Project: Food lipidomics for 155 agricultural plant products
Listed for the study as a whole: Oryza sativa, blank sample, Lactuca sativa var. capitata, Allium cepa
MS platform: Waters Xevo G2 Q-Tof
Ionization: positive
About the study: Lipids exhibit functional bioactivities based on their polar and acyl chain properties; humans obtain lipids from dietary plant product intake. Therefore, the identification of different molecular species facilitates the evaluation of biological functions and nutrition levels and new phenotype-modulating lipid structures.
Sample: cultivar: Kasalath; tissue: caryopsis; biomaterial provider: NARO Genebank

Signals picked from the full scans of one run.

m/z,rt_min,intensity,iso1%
181.088,0.71,6.9e2,-
217.109,0.71,6.5e2,-
149.933,0.72,1.4e3,-
190.958,0.72,1.1e3,-
246.168,0.72,1.1e3,-
297.242,0.72,7.8e2,-
225.150,0.72,7.8e2,-
118.070,0.72,6.5e2,-
155.107,0.72,1.6e3,-
269.248,0.72,8.6e2,-
318.189,0.72,8.3e2,-
299.178,0.72,6.1e2,-
257.137,0.72,6.1e2,-
271.155,0.73,8.5e2,-
267.163,0.73,8.1e2,-
269.253,0.73,8.1e2,-
213.146,0.73,8.1e2,-
149.931,0.74,1.5e3,-
139.076,0.74,7.7e2,-
271.190,0.74,7.4e2,-
187.102,0.74,7.1e2,-
139.112,0.74,5.9e2,-
253.146,0.74,1.2e3,-
256.229,0.74,1.1e3,-
119.090,0.74,1.0e3,-
195.100,0.74,8.9e2,-
391.281,0.75,8.6e2,-
193.150,0.75,8.3e2,-
137.097,0.75,7.8e2,-
276.143,0.75,6.2e2,-
213.113,0.75,1.6e3,-
267.155,0.75,1.3e3,-
256.226,0.75,1.2e3,-
241.146,0.75,7.5e2,-
130.162,0.75,6.5e2,-
239.162,0.76,8.5e2,-
274.168,0.76,8.3e2,-
199.094,0.76,7.2e2,-
165.088,0.76,6.3e2,-
269.177,0.76,9.1e2,-
288.286,0.76,8.0e2,-
251.192,0.76,6.7e2,-
223.093,0.76,6.4e2,-
163.131,0.76,6.0e2,-
223.134,0.76,8.3e2,-
244.149,0.76,7.5e2,-
237.177,0.76,6.7e2,-
295.189,0.76,6.5e2,-
283.190,0.76,6.4e2,-
241.106,0.76,6.2e2,-
115.077,0.77,1.2e3,-
187.093,0.77,8.7e2,-
170.129,0.77,1.6e3,-
237.149,0.77,7.4e2,-
215.130,0.77,6.5e2,-
257.141,0.77,6.3e2,-
149.930,0.78,1.7e3,-
205.086,0.78,1.3e3,-
225.111,0.78,7.9e2,-
245.142,0.78,7.8e2,-
225.151,0.78,6.4e2,-
246.178,0.78,6.3e2,-
260.151,0.78,1.1e3,-
269.247,0.78,9.5e2,-
288.178,0.78,9.4e2,-
199.171,0.78,8.3e2,-
165.096,0.78,8.2e2,-
246.165,0.78,7.8e2,-
193.125,0.78,7.4e2,-
239.167,0.78,7.2e2,-
258.173,0.78,6.4e2,-
211.096,0.79,1.1e3,-
267.163,0.79,6.5e2,-
171.102,0.79,1.7e3,-
251.127,0.79,8.3e2,-
195.121,0.79,7.8e2,-
101.060,0.79,7.6e2,-
139.109,0.79,6.0e2,-
255.193,0.79,5.9e2,-
302.199,0.79,6.4e2,-
283.149,0.79,6.1e2,-
274.160,0.80,7.4e2,-
255.125,0.80,9.9e2,-
269.173,0.80,8.7e2,-
141.092,0.81,1.3e3,-
213.147,0.81,9.0e2,-
127.075,0.81,7.2e2,-
267.147,0.81,6.7e2,-
179.112,0.81,6.6e2,-
245.130,0.82,8.8e2,-
271.158,0.82,1.1e3,-
391.281,0.82,8.2e2,-
187.104,0.82,5.9e2,-
262.163,0.82,9.2e2,-
188.959,0.83,1.3e3,-
171.149,0.83,1.2e3,-
213.151,0.83,7.8e2,-
267.159,0.83,1.3e3,-
283.166,0.83,9.1e2,-
327.009,0.83,9.1e2,-
